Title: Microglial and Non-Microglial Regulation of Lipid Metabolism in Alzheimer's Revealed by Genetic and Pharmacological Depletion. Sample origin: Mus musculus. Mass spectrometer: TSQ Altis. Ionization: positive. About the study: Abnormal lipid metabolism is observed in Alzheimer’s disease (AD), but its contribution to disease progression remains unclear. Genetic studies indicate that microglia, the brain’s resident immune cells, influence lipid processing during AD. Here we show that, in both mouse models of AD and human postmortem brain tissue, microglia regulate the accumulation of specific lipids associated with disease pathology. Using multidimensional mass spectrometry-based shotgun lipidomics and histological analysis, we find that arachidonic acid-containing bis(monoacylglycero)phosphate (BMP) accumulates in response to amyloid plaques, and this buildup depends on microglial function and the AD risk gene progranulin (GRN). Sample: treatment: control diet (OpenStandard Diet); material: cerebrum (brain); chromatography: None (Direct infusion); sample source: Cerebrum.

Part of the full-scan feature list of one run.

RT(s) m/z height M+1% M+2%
4 893.0 1.8e5 - -
6 983.2 2.1e5 - -
6 991.3 1.5e5 - -
7 980.7 2.4e5 - -
7 890.5 2.2e5 - -
8 974.0 2.1e5 - -
9 627.9 2.1e5 - -
9 540.7 1.8e5 - -
10 664.1 1.8e5 - -
10 619.9 1.4e5 - -
11 698.2 2.3e5 - -
11 934.0 2.2e5 - -
11 639.8 1.9e5 - -
11 666.9 1.8e5 - -
12 581.7 2.1e5 - -
12 712.8 1.8e5 - -
13 948.3 2.4e5 - -
13 698.8 2.4e5 - -
13 635.9 1.9e5 - -
13 568.1 1.9e5 - -
15 862.0 2.1e5 - -
15 641.8 1.8e5 - -
15 684.5 1.8e5 - -
17 962.2 2.0e5 - -
18 880.3 2.3e5 - -
18 561.2 2.2e5 - -
18 861.3 2.1e5 - -
18 561.8 1.6e5 - -
20 881.9 2.3e5 - -
20 870.3 2.3e5 - -
20 976.0 2.3e5 - -
20 515.5 1.8e5 - -
20 608.5 1.5e5 - -
21 957.9 2.4e5 - -
21 531.8 2.4e5 - -
21 952.3 2.2e5 - -
21 638.4 1.9e5 - -
21 541.6 1.9e5 - -
21 888.2 1.8e5 - -
21 540.4 1.5e5 - -
